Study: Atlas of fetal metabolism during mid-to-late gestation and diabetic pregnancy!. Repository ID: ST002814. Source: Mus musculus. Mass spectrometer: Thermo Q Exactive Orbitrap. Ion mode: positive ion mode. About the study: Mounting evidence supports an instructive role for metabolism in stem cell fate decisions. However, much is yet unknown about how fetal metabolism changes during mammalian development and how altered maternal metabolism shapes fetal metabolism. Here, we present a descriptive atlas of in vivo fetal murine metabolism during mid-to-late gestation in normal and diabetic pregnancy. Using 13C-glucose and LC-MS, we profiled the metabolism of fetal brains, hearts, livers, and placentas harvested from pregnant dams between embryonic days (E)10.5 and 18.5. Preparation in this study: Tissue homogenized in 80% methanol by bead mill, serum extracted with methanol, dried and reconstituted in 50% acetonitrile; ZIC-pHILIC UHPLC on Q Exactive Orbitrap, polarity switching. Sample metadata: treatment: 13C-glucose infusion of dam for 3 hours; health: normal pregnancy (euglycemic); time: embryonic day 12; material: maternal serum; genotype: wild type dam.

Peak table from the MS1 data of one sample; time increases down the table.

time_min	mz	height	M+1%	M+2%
5.51	244.1172	2.4e4	-	-
5.56	175.0708	3.2e5	11	-
5.56	212.0904	2.9e5	-	-
5.56	282.1186	2.4e5	10	-
5.56	396.1071	1.9e5	14	-
5.56	118.0994	1.9e5	-	-
5.56	212.1265	1.5e5	-	-
5.56	276.1544	1.3e5	-	-
5.56	212.1741	1.2e5	-	-
5.56	422.1034	1.1e5	-	-
5.56	657.2006	8.8e4	42	-
5.56	213.0936	8.0e4	-	-
5.56	292.1491	7.8e4	-	-
5.56	301.0102	7.3e4	-	-
5.56	259.0527	7.1e4	-	-
5.56	529.2169	6.3e4	-	-
5.56	315.0787	6.3e4	-	-
5.56	158.0443	5.5e4	-	-
5.56	212.0742	5.5e4	-	-
5.56	118.1033	5.0e4	-	-
5.56	282.1536	4.5e4	-	-
5.56	118.0960	4.5e4	-	-
5.56	212.1366	3.7e4	-	-
5.56	667.0855	3.6e4	-	-
5.56	130.0491	3.4e4	-	-
5.56	318.1897	3.4e4	-	-
5.56	500.0805	3.3e4	-	-
5.56	408.1068	3.1e4	-	-
5.56	104.0819	2.9e4	-	-
5.56	238.1277	2.7e4	-	-
5.56	421.1069	2.6e4	-	-
5.56	278.1226	2.4e4	-	-
5.56	104.0986	2.3e4	-	-
5.56	605.0282	2.3e4	-	-
5.56	198.1233	2.2e4	-	-
5.56	188.1025	2.2e4	-	-
5.56	306.1650	2.1e4	-	-
5.56	260.9892	1.9e4	-	-
5.61	118.1007	2.2e5	-	-
5.61	130.1588	2.1e5	-	-
5.61	118.0519	2.1e5	-	-
5.61	124.0867	1.9e5	-	-
5.61	118.0905	1.4e5	-	-
5.61	356.2166	1.3e5	-	-
5.61	614.1790	1.2e5	40	-
5.61	212.1050	1.0e5	-	-
5.61	130.1017	5.6e4	-	-
5.61	245.0760	5.5e4	-	-
5.61	339.1749	4.5e4	-	-
5.61	127.0499	4.3e4	-	-
5.61	288.1543	4.0e4	-	-
5.61	368.2164	3.7e4	-	-
5.61	118.0930	3.7e4	-	-
5.61	212.1162	3.6e4	-	-
5.61	246.1329	3.5e4	-	-
5.61	304.1490	3.0e4	-	-
5.61	147.0470	3.0e4	-	-
5.61	119.0921	2.8e4	-	-
5.61	482.1533	2.6e4	-	-
5.61	238.0736	2.4e4	-	-
5.61	120.0927	2.4e4	-	-
5.61	216.1224	2.3e4	-	-
5.61	190.0493	2.0e4	-	-
5.66	341.1726	2.7e5	15	-
5.66	212.0627	1.2e5	-	-
5.66	164.0734	9.6e4	-	-
5.66	327.0066	7.5e4	-	-
5.66	272.0882	7.5e4	-	-
5.66	84.0812	7.2e4	-	-
5.66	245.0152	7.2e4	-	-
5.66	731.2584	5.3e4	-	-
5.66	170.0691	4.2e4	-	-
5.66	404.9840	3.4e4	-	-
5.66	284.0882	3.4e4	-	-
5.66	81.4720	3.1e4	-	-
5.66	116.1433	2.9e4	-	-
5.66	100.0394	2.3e4	-	-
5.66	177.0864	2.1e4	-	-
5.66	197.0528	2.0e4	-	-
5.72	194.1017	1.7e5	-	-
5.72	267.0577	1.2e5	-	-
5.72	155.0099	1.2e5	-	-
5.72	118.0817	9.2e4	-	-
5.72	118.0533	8.9e4	-	-
5.72	745.2528	8.6e4	50	-
5.72	152.0562	5.6e4	-	-
5.72	172.0364	5.5e4	-	-
5.72	171.0893	5.5e4	-	-
5.72	170.0671	5.4e4	-	-
5.72	130.1250	4.7e4	-	-
5.72	187.1071	4.6e4	-	-
5.72	170.0846	3.5e4	-	-
5.72	831.4156	2.9e4	-	-
5.72	180.0319	2.9e4	-	-
5.72	500.2949	2.5e4	-	-
5.72	235.0918	2.5e4	-	-
5.72	300.1904	2.4e4	-	-
5.72	187.0572	2.2e4	-	-
5.72	294.0893	2.2e4	-	-
5.72	456.1022	2.1e4	-	-
5.72	378.1316	1.8e4	-	-
5.72	192.1226	1.7e4	-	-
5.77	316.1143	1.3e5	-	-
5.77	240.1081	7.7e4	-	-
5.77	923.5729	5.6e4	-	-
5.77	923.4623	4.3e4	112	-
5.77	170.1503	4.1e4	-	-
5.77	831.3193	3.1e4	-	-
5.77	923.3510	2.9e4	128	-
5.77	381.1786	2.7e4	-	-
5.77	176.9917	2.6e4	-	-
5.77	827.2612	2.5e4	-	-
5.77	167.0909	1.7e4	-	-
5.82	224.1121	1.1e5	24	-
5.82	116.0359	8.9e4	-	-
5.82	173.0916	8.7e4	-	-
5.82	162.0215	6.9e4	-	-
5.82	116.0514	5.3e4	-	-
5.82	170.1172	4.1e4	-	-
5.82	831.2149	3.8e4	-	-
5.82	245.1487	2.8e4	-	-
5.82	696.0534	2.6e4	-	-
5.82	270.0728	2.3e4	-	-
5.82	276.1255	2.2e4	-	-
5.82	113.0347	2.0e4	-	-
5.87	116.0835	3.4e5	13	-
5.87	160.0964	1.7e5	-	-
5.87	116.0870	1.6e5	-	-
5.87	250.1388	6.9e4	-	-
5.87	785.2581	2.3e4	-	-
5.87	133.0967	2.1e4	-	-
5.93	116.0738	2.6e5	-	-
5.93	116.0544	1.7e5	-	-
5.93	968.9177	7.5e4	-	-
5.93	211.1046	6.1e4	-	-
5.93	116.0808	5.4e4	-	-
5.93	227.1381	5.2e4	-	-
5.93	160.0340	3.1e4	-	-
5.93	729.2413	3.0e4	-	-
5.93	871.9229	2.9e4	-	-
5.93	90.0916	2.6e4	-	-
5.93	230.1324	2.4e4	-	-
5.93	309.1466	2.3e4	-	-
5.93	74.0969	1.3e4	-	-
5.98	70.0657	3.1e5	7	-
5.98	968.4718	9.3e4	-	-
5.98	971.3669	6.3e4	91	-
5.98	970.0300	5.5e4	-	-
5.98	219.1331	5.3e4	-	-
5.98	354.2009	5.1e4	-	-
5.98	337.1590	3.7e4	-	-
5.98	872.0272	3.0e4	-	-
5.98	274.1387	1.6e4	-	-
5.98	214.1179	1.6e4	-	-
6.03	970.3641	2.7e5	95	-
6.03	970.4750	2.7e5	21	-
6.03	748.2272	1.7e5	44	17
6.03	116.0878	9.6e4	-	-
6.03	286.1750	6.2e4	-	-
6.03	133.0765	4.5e4	-	-
6.03	133.1012	4.3e4	-	-
6.03	119.0490	2.8e4	-	-
6.03	152.0702	1.6e4	-	-
6.03	225.0861	1.5e4	-	-
6.09	155.0422	3.2e5	6	-
6.09	136.0753	2.0e5	-	-
6.09	165.0541	1.9e5	-	-
6.09	90.0552	1.7e5	-	-
6.09	236.1232	6.1e4	-	-
6.09	968.3624	5.6e4	145	-
6.09	212.1740	5.6e4	-	-
6.09	116.0624	5.0e4	-	-
6.09	968.2503	4.4e4	264	-
6.09	290.1588	4.3e4	-	-
6.09	180.0683	4.2e4	-	-
6.09	175.0572	3.6e4	-	-
6.09	696.3876	3.4e4	-	-
6.09	969.2507	3.3e4	-	-
6.09	147.0436	3.2e4	-	-
6.09	171.0161	3.0e4	-	-
6.09	134.0575	3.0e4	-	-
6.09	123.0438	3.0e4	-	-
6.09	182.1455	1.9e4	-	-
6.14	143.0811	2.5e5	-	-
6.14	254.1224	1.3e5	-	-
6.14	122.0446	1.3e5	-	-
6.14	160.0781	1.1e5	-	-
6.14	797.2481	1.1e5	49	-
6.14	122.0968	1.1e5	-	-
6.14	279.0999	8.5e4	-	-
6.14	875.2318	7.9e4	-	-
6.14	122.0758	6.8e4	-	-
6.14	116.0790	5.5e4	-	-
6.14	226.0442	5.4e4	-	-
6.14	873.7268	5.3e4	-	-
6.14	204.0625	4.2e4	-	-
6.14	133.0790	3.7e4	-	-
6.14	871.8253	3.7e4	-	-
6.14	314.1335	3.3e4	-	-
6.20	970.8089	2.4e5	17	-
6.20	970.2529	2.4e5	97	-
6.20	162.1656	1.9e5	-	-
6.20	970.1413	1.4e5	57	25
6.20	160.1856	1.1e5	-	-
6.20	875.3313	5.7e4	133	-
6.20	873.3266	4.9e4	-	-
6.20	393.1674	4.9e4	-	-
6.20	873.6279	4.3e4	-	-
6.20	873.5266	3.6e4	-	-
6.20	231.0622	2.9e4	-	-
6.20	973.8125	2.5e4	-	-
6.20	232.1173	2.5e4	-	-
6.20	141.1131	1.9e4	-	-
6.20	151.0961	1.7e4	-	-
6.20	251.0537	1.6e4	-	-
6.25	162.1190	2.5e5	-	-
6.25	160.0803	2.2e5	-	-
6.25	160.1533	1.7e5	-	-
6.25	160.1398	1.5e5	-	-
6.25	122.0460	1.5e5	-	-
6.25	968.8056	1.3e5	-	-
6.25	122.0949	1.3e5	-	-
6.25	162.0988	1.1e5	-	-
6.25	162.0838	1.1e5	-	-
6.25	122.1177	1.0e5	-	-
6.25	162.1239	9.3e4	-	-
6.25	737.2479	8.6e4	39	-
6.25	144.0629	7.1e4	-	-
6.25	160.1386	7.0e4	-	-
6.25	160.1199	7.0e4	-	-
6.25	875.4320	6.9e4	94	-
6.25	200.0579	4.9e4	-	-
6.25	873.4260	4.5e4	80	-
6.25	874.6353	4.3e4	129	-
6.25	160.1442	4.0e4	-	-
6.25	123.0782	3.9e4	-	-
6.25	969.1404	3.7e4	-	-
6.25	122.0900	3.4e4	-	-
6.25	871.7276	2.6e4	-	-
6.25	256.0581	2.5e4	-	-
6.25	147.0841	2.2e4	-	-
6.25	277.1982	1.9e4	-	-
6.31	163.1092	1.5e5	-	-
6.31	188.0347	1.0e5	-	-
6.31	161.1300	8.5e4	-	-
6.31	876.5345	6.1e4	-	-
6.31	173.0552	6.0e4	-	-
6.31	175.0453	5.3e4	-	-
6.31	332.1438	4.9e4	-	-
6.31	445.1633	4.5e4	-	-
6.31	973.1462	4.2e4	-	-
6.31	157.0967	4.1e4	-	-
6.31	237.1073	4.0e4	-	-
6.31	213.0839	3.4e4	-	-
6.31	969.3605	3.1e4	-	-
6.31	174.0327	2.3e4	-	-
6.31	128.9533	2.2e4	-	-
6.36	162.0553	1.5e5	-	-
6.36	162.1178	1.3e5	-	-
6.36	213.0630	1.3e5	-	-
6.36	790.2750	8.7e4	42	-
6.36	175.1693	8.4e4	-	-
6.36	162.1216	8.3e4	-	-
6.36	247.1280	7.9e4	-	-
6.36	175.0818	7.7e4	-	-
6.36	386.1940	7.3e4	-	-
6.36	875.7320	6.5e4	84	-
6.36	656.1673	5.3e4	64	-
6.36	175.1306	4.7e4	-	-
6.36	874.8301	4.6e4	-	-
6.36	874.2308	4.1e4	-	-
6.36	874.5320	3.9e4	111	-
6.36	219.0708	3.7e4	-	-
6.36	873.8276	3.5e4	-	-
6.36	206.0442	3.5e4	-	-
6.36	143.1064	1.7e4	-	-
6.41	144.1015	1.9e5	-	-
6.41	160.1564	1.2e5	-	-
6.41	176.1048	6.1e4	-	-
6.41	112.0757	4.3e4	-	-
6.41	385.1274	4.3e4	-	-
6.41	116.1433	3.4e4	-	-
6.41	212.0746	3.0e4	-	-
6.41	146.9799	2.9e4	-	-
6.41	212.1169	2.7e4	-	-
6.47	719.2372	1.3e5	48	-
6.47	217.0674	6.9e4	-	-
6.47	133.0969	6.5e4	-	-
6.47	147.0219	6.5e4	-	-
6.47	276.1431	4.4e4	-	-
6.47	220.0809	3.6e4	-	-
6.47	260.0732	3.6e4	-	-
6.47	104.0592	3.1e4	-	-
6.47	230.1015	3.0e4	-	-
6.47	734.1434	2.6e4	-	-
6.47	261.1201	2.5e4	-	-
6.47	396.9146	2.4e4	-	-
6.47	276.1545	2.4e4	-	-
6.47	150.0757	2.2e4	-	-
6.52	163.0531	1.6e5	-	-
6.52	221.0178	7.4e4	-	-
6.52	419.1368	3.6e4	-	-
6.52	181.0077	2.4e4	-	-
6.52	182.1898	2.4e4	-	-
6.57	158.1172	9.3e4	-	-
6.57	216.0623	5.8e4	-	-
6.57	342.2009	5.5e4	-	-
6.57	104.0823	3.3e4	-	-
6.57	402.1038	2.7e4	-	-
6.57	129.0656	1.9e4	-	-
6.57	230.1209	1.7e4	-	-
6.57	178.0350	1.5e4	-	-
6.63	315.1571	2.7e5	12	-
6.63	199.0361	2.7e5	-	-
6.63	755.2138	1.1e5	-	-
6.63	262.1277	9.3e4	-	-
6.63	247.0570	6.5e4	-	-
6.63	302.0988	5.1e4	-	-
6.63	361.1701	4.0e4	-	-
6.63	334.1385	3.4e4	-	-
6.63	288.1541	2.7e4	-	-
6.63	304.2472	2.0e4	-	-
6.68	205.0677	1.7e5	-	-
6.68	413.0957	8.6e4	-	-
6.68	117.0659	4.0e4	-	-
6.68	207.0967	1.9e4	-	-
6.73	168.0763	1.4e5	-	-
6.73	256.1017	1.4e5	-	-
6.73	313.9820	1.4e5	-	-
6.73	256.1645	1.2e5	-	-
6.73	315.0786	1.2e5	-	-
6.73	248.1119	8.8e4	-	-
6.73	124.8972	6.9e4	-	-
6.73	126.8951	5.4e4	-	-
6.73	757.0126	4.7e4	-	-
6.73	212.0553	4.6e4	-	-
6.73	318.9378	4.4e4	-	-
6.73	759.0112	4.1e4	-	-
6.73	349.1161	4.1e4	-	-
6.73	322.1054	3.5e4	-	-
6.73	238.0914	2.8e4	-	-
6.73	209.0916	2.5e4	-	-
6.73	224.1851	2.2e4	-	-
6.78	102.0551	2.7e5	-	-
6.78	122.0269	1.9e5	-	-
6.78	176.1276	1.4e5	-	-
6.78	212.1775	1.3e5	-	-
6.78	76.0398	1.3e5	-	-
6.78	212.1046	9.9e4	-	-
6.78	198.1243	8.2e4	-	-
6.78	102.1279	5.8e4	-	-
6.78	312.9857	3.6e4	-	-
6.78	142.8688	3.2e4	-	-
6.78	126.1275	2.7e4	-	-
6.83	254.1135	3.3e5	-	-
6.83	176.0773	2.2e5	-	-
6.83	212.0623	2.0e5	-	-
6.83	200.1121	1.7e5	-	-
6.83	116.0454	1.7e5	-	-
6.83	198.1723	1.6e5	-	-
6.83	264.1069	9.6e4	-	-
6.83	261.1371	8.0e4	-	-
6.83	179.0401	7.7e4	-	-
6.83	165.0753	7.5e4	-	-
6.83	350.1003	7.3e4	-	-
6.83	210.0606	4.3e4	-	-
6.88	162.0756	3.2e5	19	14
6.88	183.0962	2.8e5	20	25
6.88	192.0650	2.1e5	-	-
6.88	338.0487	1.9e5	-	-
6.88	707.0726	1.9e5	-	-
6.88	166.0697	1.8e5	-	-
6.88	301.0734	1.7e5	-	-
6.88	127.0388	1.6e5	-	-
6.88	164.0289	1.6e5	-	-
6.88	340.0460	1.6e5	-	-
6.88	310.1118	1.6e5	-	-
6.88	215.0655	1.5e5	-	-
6.88	202.0680	1.4e5	-	-
6.88	274.0890	1.4e5	-	-
6.88	85.0288	1.3e5	-	-
6.88	146.0525	1.2e5	-	-
6.88	189.1059	1.2e5	-	-
6.88	169.0797	1.2e5	-	-
6.88	721.0525	1.1e5	-	-
6.88	204.0861	1.1e5	-	-
6.88	336.0518	1.1e5	-	-
6.88	193.0942	9.6e4	-	-
6.88	197.0066	9.2e4	-	-
6.88	181.0702	8.8e4	-	-
6.88	228.1072	8.5e4	-	-
6.88	177.0429	8.3e4	-	-
6.88	444.0550	8.1e4	-	-
6.88	79.2288	7.7e4	-	-
6.88	342.0430	7.2e4	-	-
6.88	144.0651	7.1e4	-	-
6.88	499.0546	6.9e4	-	-
6.88	225.0984	6.8e4	-	-
6.88	79.0070	6.4e4	-	-
6.88	79.4507	6.3e4	-	-
